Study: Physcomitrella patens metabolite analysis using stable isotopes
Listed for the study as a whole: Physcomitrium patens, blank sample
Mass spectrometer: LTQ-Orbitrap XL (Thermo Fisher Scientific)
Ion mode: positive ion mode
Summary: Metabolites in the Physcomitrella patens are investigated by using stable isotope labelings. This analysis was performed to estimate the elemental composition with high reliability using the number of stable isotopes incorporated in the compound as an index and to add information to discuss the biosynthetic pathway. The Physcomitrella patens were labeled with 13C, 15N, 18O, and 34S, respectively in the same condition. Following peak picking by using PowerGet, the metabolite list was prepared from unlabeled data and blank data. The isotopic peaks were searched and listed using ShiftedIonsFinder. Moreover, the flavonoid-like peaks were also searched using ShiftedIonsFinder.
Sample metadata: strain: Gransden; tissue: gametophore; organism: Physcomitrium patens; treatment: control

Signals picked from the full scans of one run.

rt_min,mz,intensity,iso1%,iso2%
14.27,326.181,7.3e4,13,-
14.27,188.538,4.3e4,-,-
14.27,375.061,2.4e4,-,-
14.27,312.129,2.0e4,-,-
14.27,180.552,1.9e4,-,-
14.30,186.956,9.1e4,-,-
14.33,665.270,1.4e5,53,-
14.33,305.087,7.0e4,12,-
14.33,642.224,4.3e4,22,-
14.33,325.113,2.3e4,14,-
14.33,350.145,1.9e4,-,-
14.37,173.136,1.5e5,13,-
14.37,171.149,1.1e5,-,-
14.37,158.003,1.1e5,-,-
14.37,479.187,8.4e4,23,-
14.37,179.639,5.1e4,-,-
14.37,305.001,4.3e4,-,-
14.37,181.073,4.2e4,-,-
14.37,255.006,2.3e4,-,-
14.41,345.265,1.5e5,20,-
14.41,230.024,2.4e4,-,-
14.45,189.149,1.1e5,20,-
14.45,195.088,8.8e4,-,-
14.45,493.130,7.2e4,18,-
14.45,110.020,6.0e4,-,-
14.45,377.291,5.7e4,20,-
14.45,245.066,3.1e4,-,-
14.45,706.276,2.7e4,-,-
14.49,121.086,1.2e5,-,-
14.49,632.289,7.5e4,29,-
14.53,312.155,1.0e5,12,-
14.53,222.171,3.9e4,-,-
14.53,138.112,2.9e4,-,-
14.57,286.074,4.9e4,-,-
14.57,111.020,4.7e4,-,-
14.62,426.179,2.7e4,-,-
14.62,389.156,2.2e4,-,-
14.66,353.108,1.4e5,15,-
14.66,563.730,7.9e4,51,-
14.66,335.097,7.3e4,-,-
14.66,456.154,6.6e4,14,-
14.66,119.107,5.5e4,-,-
14.66,1126.453,4.1e4,48,-
14.66,922.389,3.6e4,48,-
14.66,862.300,2.9e4,87,-
14.66,102.034,2.9e4,-,-
14.66,231.050,2.3e4,-,-
14.66,300.054,2.0e4,-,-
14.70,247.129,2.4e4,-,-
14.70,449.224,2.3e4,-,-
14.70,195.559,2.1e4,-,-
14.73,422.138,1.3e5,19,-
14.73,741.392,2.5e4,-,-
14.75,167.089,1.5e5,-,-
14.75,120.081,1.3e5,-,-
14.75,389.300,5.6e4,23,-
14.75,414.161,2.1e4,21,-
14.78,194.639,1.5e5,27,-
14.78,188.141,9.1e4,-,-
14.78,195.144,6.2e4,-,-
14.78,388.271,4.4e4,-,-
14.78,389.271,2.3e4,-,-
14.78,389.309,2.0e4,-,-
14.78,532.153,1.9e4,-,-
14.81,589.283,2.5e4,33,-
14.83,664.392,1.8e5,39,6
14.83,389.282,7.0e4,-,-
14.83,260.139,6.2e4,16,-
14.83,331.165,2.0e4,-,-
14.83,682.348,2.0e4,-,-
14.86,330.218,6.3e4,20,-
14.86,220.118,6.2e4,-,-
14.86,302.186,5.5e4,25,-
14.86,466.171,3.6e4,-,-
14.86,149.060,3.2e4,-,-
14.86,332.699,3.1e4,40,-
14.86,385.731,2.8e4,-,-
14.88,166.090,9.8e4,10,39
14.88,195.153,9.4e4,24,-
14.88,166.083,9.0e4,-,-
14.88,494.187,5.3e4,20,-
14.88,243.183,4.8e4,30,-
14.88,485.359,3.5e4,18,-
14.88,401.017,2.2e4,-,-
14.88,166.077,2.2e4,-,-
14.88,195.132,2.2e4,36,-
14.88,412.082,2.1e4,-,-
14.88,642.239,1.9e4,-,-
14.91,683.386,9.1e4,39,-
14.91,321.166,8.4e4,-,-
14.91,195.155,5.6e4,40,-
14.91,205.125,5.5e4,-,-
14.91,460.181,4.5e4,15,-
14.91,174.591,3.3e4,14,-
14.91,195.157,3.1e4,34,-
14.94,700.788,5.3e4,74,-
14.94,431.112,4.8e4,17,-
14.94,281.107,3.6e4,-,-
14.94,277.092,3.2e4,-,-
14.97,231.050,3.6e4,-,-
15.00,195.123,1.1e5,-,-
15.00,400.145,3.9e4,-,-
15.00,212.149,3.6e4,-,-
15.00,240.181,2.8e4,-,-
15.00,560.209,2.6e4,-,-
15.00,276.253,2.2e4,-,-
15.00,480.171,1.9e4,-,-
15.04,436.342,5.7e4,25,-
15.04,317.234,3.4e4,-,-
15.04,362.263,2.1e4,-,-
15.07,310.150,7.0e4,-,-
15.07,286.074,6.2e4,-,-
15.07,223.660,3.4e4,-,-
15.10,384.115,7.3e4,-,-
15.10,339.253,3.5e4,-,-
15.10,578.318,2.8e4,-,-
15.10,293.123,2.8e4,-,-
15.10,170.200,2.1e4,-,-
15.12,181.133,1.8e5,24,-
15.12,171.160,9.4e4,14,-
15.12,361.260,7.0e4,-,-
15.12,341.313,6.0e4,-,-
15.12,578.347,3.1e4,-,-
15.12,449.224,2.6e4,-,-
15.12,342.322,2.5e4,-,-
15.12,578.330,2.2e4,-,-
15.15,339.274,4.0e4,-,-
15.15,339.364,3.3e4,-,-
15.15,339.232,2.3e4,-,-
15.15,339.392,2.3e4,-,-
15.15,578.259,1.9e4,-,-
15.18,170.153,1.7e5,30,-
15.18,170.170,1.6e5,12,-
15.18,170.171,1.1e5,19,-
15.18,252.243,9.5e4,22,-
15.18,339.331,8.6e4,24,-
15.18,266.223,8.5e4,14,-
15.18,170.179,7.5e4,20,-
15.18,339.343,7.4e4,-,-
15.18,339.281,6.7e4,19,-
15.18,170.137,5.1e4,31,-
15.18,339.347,4.8e4,-,-
15.18,339.351,3.6e4,-,-
15.18,197.719,3.5e4,-,-
15.18,170.110,3.5e4,-,-
15.18,339.367,3.4e4,-,-
15.18,339.267,3.2e4,-,-
15.18,170.208,3.1e4,-,-
15.18,170.194,3.1e4,-,-
15.18,170.210,2.8e4,-,-
15.18,170.112,2.7e4,32,-
15.18,170.122,2.6e4,-,-
15.18,188.642,2.6e4,-,-
15.18,170.093,2.5e4,54,-
15.18,170.225,2.4e4,-,-
15.18,170.213,2.3e4,-,-
15.18,170.106,2.2e4,-,-
15.18,170.263,2.2e4,-,-
15.18,339.381,2.2e4,-,-
15.18,219.134,2.2e4,-,-
15.18,339.235,2.1e4,-,-
15.18,354.122,1.9e4,-,-
15.20,375.092,1.2e5,13,-
15.20,340.322,1.1e5,-,-
15.20,170.148,1.0e5,28,-
15.20,170.147,9.1e4,33,-
15.20,170.143,8.0e4,23,-
15.20,170.176,6.7e4,31,-
15.20,170.141,6.5e4,24,-
15.20,170.178,6.4e4,23,-
15.20,170.182,6.2e4,22,-
15.20,170.127,5.8e4,-,-
15.20,170.185,5.5e4,25,-
15.20,170.192,5.4e4,25,-
15.20,740.612,5.2e4,-,-
15.20,170.187,4.9e4,27,-
15.20,170.201,4.8e4,-,-
15.20,170.133,4.6e4,-,-
15.20,170.135,4.6e4,26,-
15.20,713.593,4.2e4,-,-
15.20,192.670,4.1e4,-,-
15.20,154.123,3.8e4,-,-
15.20,340.327,3.4e4,-,-
15.20,188.622,3.0e4,-,-
15.20,188.618,3.0e4,-,-
15.20,188.626,2.9e4,-,-
15.20,578.294,2.9e4,-,-
15.20,188.637,2.7e4,-,-
15.20,188.633,2.7e4,-,-
15.20,281.233,2.7e4,-,-
15.20,188.614,2.6e4,-,-
15.20,170.385,2.3e4,-,-
15.20,188.646,2.3e4,-,-
15.20,169.934,2.2e4,-,-
15.20,188.649,2.1e4,-,-
15.20,188.607,1.9e4,-,-
15.23,170.150,1.5e5,23,-
15.23,195.648,1.2e5,30,-
15.23,339.336,9.6e4,-,-
15.23,339.327,9.4e4,21,-
15.23,170.139,7.9e4,20,-
15.23,170.181,7.4e4,-,-
15.23,339.284,7.0e4,20,-
15.23,170.666,6.7e4,-,-
15.23,339.288,6.5e4,22,-
15.23,170.175,6.5e4,32,-
15.23,170.129,6.3e4,-,-
15.23,170.190,6.2e4,22,-
15.23,170.184,5.5e4,25,-
15.23,170.417,4.8e4,-,-
15.23,578.369,4.4e4,-,-
15.23,197.721,3.8e4,-,-
15.23,339.355,3.7e4,-,-
15.23,339.371,3.6e4,-,-
15.23,170.203,3.3e4,-,-
15.23,169.902,3.2e4,52,-
15.23,188.630,3.1e4,-,-
15.23,188.634,3.0e4,-,-
15.23,339.397,2.9e4,-,-
15.23,170.230,2.8e4,-,-
15.23,188.640,2.8e4,-,-
15.23,339.227,2.8e4,-,-
15.23,170.198,2.7e4,-,-
15.23,188.610,2.6e4,-,-
15.23,578.389,2.5e4,-,-
15.23,340.039,2.1e4,-,-
15.23,141.620,2.0e4,-,-
15.25,170.664,9.0e4,-,-
15.25,280.229,8.0e4,-,-
15.25,195.139,3.7e4,-,-
15.25,195.140,3.0e4,-,-
15.25,339.271,3.0e4,-,-
15.28,195.141,6.7e4,21,-
15.28,195.156,6.4e4,23,-
15.28,342.215,4.9e4,-,-
15.28,195.168,2.8e4,-,-
15.28,633.443,2.8e4,-,-
15.28,578.458,2.3e4,-,-
15.28,397.134,2.0e4,-,-
15.28,780.385,2.0e4,-,-
15.31,957.367,1.6e5,44,9
15.31,288.171,8.9e4,14,-
15.31,115.075,5.8e4,-,-
15.31,408.143,5.7e4,-,-
15.31,330.218,4.9e4,-,-
15.31,559.177,4.3e4,32,-
15.31,133.086,3.3e4,-,-
15.31,425.268,2.2e4,-,-
15.31,683.423,2.1e4,-,-
15.33,479.187,1.5e5,35,-
15.33,196.157,1.4e5,18,-
15.33,195.136,4.1e4,-,-
15.33,195.159,3.8e4,39,-
15.33,195.161,3.6e4,-,-
15.33,195.130,2.9e4,-,-
15.33,391.307,2.6e4,-,-
15.33,339.289,2.3e4,-,-
15.33,221.092,2.0e4,-,-
15.36,180.144,1.6e5,-,-
15.36,306.166,1.2e5,14,-
15.36,195.648,9.4e4,-,-
15.36,242.085,8.6e4,-,-
15.36,490.065,3.5e4,-,-
15.36,411.235,3.0e4,-,-
15.39,195.146,4.2e4,-,-
15.42,238.191,8.5e4,9,-
15.42,406.134,3.4e4,-,-
15.42,298.150,2.3e4,-,-
15.45,319.186,2.3e4,-,-
15.48,634.257,6.6e4,28,-
15.48,379.123,5.6e4,20,-
15.48,436.342,4.2e4,29,-
15.48,395.051,3.4e4,-,-
15.48,361.113,2.2e4,-,-
15.51,269.059,4.1e4,-,-
15.51,602.129,2.9e4,21,-
15.51,610.224,2.0e4,24,-
15.55,316.085,5.8e4,12,-
15.55,388.117,3.3e4,-,-
15.55,537.186,2.3e4,-,-
15.59,485.359,1.7e5,29,-
15.59,180.144,1.6e5,24,-
15.59,359.281,1.2e5,21,-
15.59,102.091,7.5e4,-,-
15.59,135.102,3.8e4,-,-
15.59,460.158,2.8e4,-,-
15.59,333.202,2.8e4,18,-
15.59,325.296,2.7e4,15,-
15.59,521.335,2.5e4,-,-
15.59,233.150,2.1e4,-,-
15.63,186.956,1.8e5,-,-
15.63,158.961,1.1e5,-,-
15.63,163.152,3.3e4,23,-
15.63,189.123,3.3e4,-,-
15.67,158.003,1.6e5,4,-
15.67,361.077,1.0e5,10,-
15.67,571.180,7.7e4,20,-
15.67,110.020,6.9e4,-,-
15.67,276.108,2.3e4,-,-
15.72,173.136,1.9e5,26,-
15.72,345.265,1.7e5,22,-
15.72,569.209,7.0e4,26,-
15.72,377.647,6.9e4,35,-
15.72,217.660,4.0e4,27,-
15.72,262.129,3.1e4,-,-
15.72,479.187,2.9e4,-,-
15.72,771.314,2.3e4,-,-
15.72,416.232,2.1e4,-,-
15.76,315.119,6.4e4,14,-
15.76,119.107,6.0e4,-,-
15.76,256.850,4.7e4,41,-
15.76,203.139,3.5e4,-,-
15.76,603.216,2.7e4,-,-
15.76,113.964,2.0e4,-,-
15.76,384.772,1.9e4,-,-
15.80,214.655,7.8e4,-,-
15.80,676.129,4.5e4,21,-
15.80,428.302,4.3e4,22,-
15.80,355.161,2.2e4,-,-
15.83,147.044,6.6e4,-,-
15.83,283.081,2.1e4,-,-
15.86,515.187,1.2e5,18,-
15.86,236.678,3.2e4,22,-
15.86,265.112,3.0e4,-,-
15.90,221.170,4.7e4,-,-
15.90,522.182,3.4e4,-,-
15.90,311.160,2.0e4,-,-
15.92,359.247,3.2e4,-,-
15.92,271.092,2.7e4,-,-
15.92,219.065,2.1e4,-,-
15.95,180.131,8.0e4,16,-
15.95,315.107,7.7e4,18,-
15.95,180.649,7.3e4,-,-
15.95,506.187,4.4e4,-,-
15.95,370.134,3.4e4,-,-
15.95,673.381,3.4e4,-,-
15.95,279.086,3.3e4,-,-
15.95,261.144,1.9e4,-,-
15.97,272.212,1.3e5,12,-
15.97,180.648,1.1e5,-,-
15.97,359.263,1.1e5,14,-
15.97,359.298,9.2e4,22,-
15.97,180.638,5.3e4,-,-
15.97,337.194,5.1e4,25,-
15.97,359.226,3.8e4,-,-
15.97,359.231,2.8e4,-,-
15.97,359.330,2.6e4,-,-
15.97,359.333,2.5e4,-,-
15.97,188.632,2.2e4,-,-
15.97,188.624,2.2e4,-,-
15.97,188.639,2.1e4,-,-
15.97,188.616,2.0e4,-,-
15.97,188.620,2.0e4,-,-
15.97,261.076,1.9e4,-,-
15.97,180.425,1.9e4,-,-
16.00,180.151,1.2e5,16,-
16.00,180.134,1.1e5,23,-
16.00,456.153,1.0e5,16,-
16.00,180.154,8.0e4,20,-
16.00,181.144,7.6e4,-,-
16.00,216.149,7.4e4,-,-
16.00,120.081,4.4e4,-,-
16.00,180.166,4.3e4,-,-
16.00,180.122,3.8e4,-,-
16.00,547.123,3.6e4,-,-
16.00,180.164,3.3e4,-,-
16.00,700.223,2.8e4,-,-
16.00,180.172,2.5e4,32,-
16.00,201.139,2.4e4,-,-
16.00,188.107,2.4e4,-,-
16.00,188.636,2.3e4,-,-
16.00,359.318,2.0e4,-,-
16.03,180.642,7.2e4,-,-
16.03,359.253,4.0e4,-,-
16.03,359.308,4.0e4,-,-
16.03,202.655,2.8e4,-,-
16.03,188.628,2.4e4,-,-
16.03,359.240,2.4e4,-,-
16.03,578.497,1.9e4,-,-
16.08,335.127,3.1e4,-,-
16.08,281.113,2.9e4,-,-
16.11,476.189,3.0e4,-,-
16.11,152.128,2.8e4,-,-
16.15,158.003,1.6e5,-,-
16.15,135.102,6.3e4,-,-
16.21,217.660,7.0e4,22,-
16.21,434.129,6.1e4,17,-
16.21,417.103,2.8e4,-,-
16.21,231.657,2.3e4,30,-
16.25,256.850,1.3e5,47,-
16.25,353.144,7.2e4,15,-
16.25,384.772,5.5e4,56,-
16.25,326.145,5.4e4,-,-
16.25,434.313,3.0e4,-,-
16.25,408.114,2.6e4,-,-
16.25,335.134,2.5e4,-,-
16.25,215.658,2.3e4,-,-
16.25,215.666,2.1e4,-,-
16.29,370.171,4.2e4,-,-
16.29,249.061,2.4e4,-,-
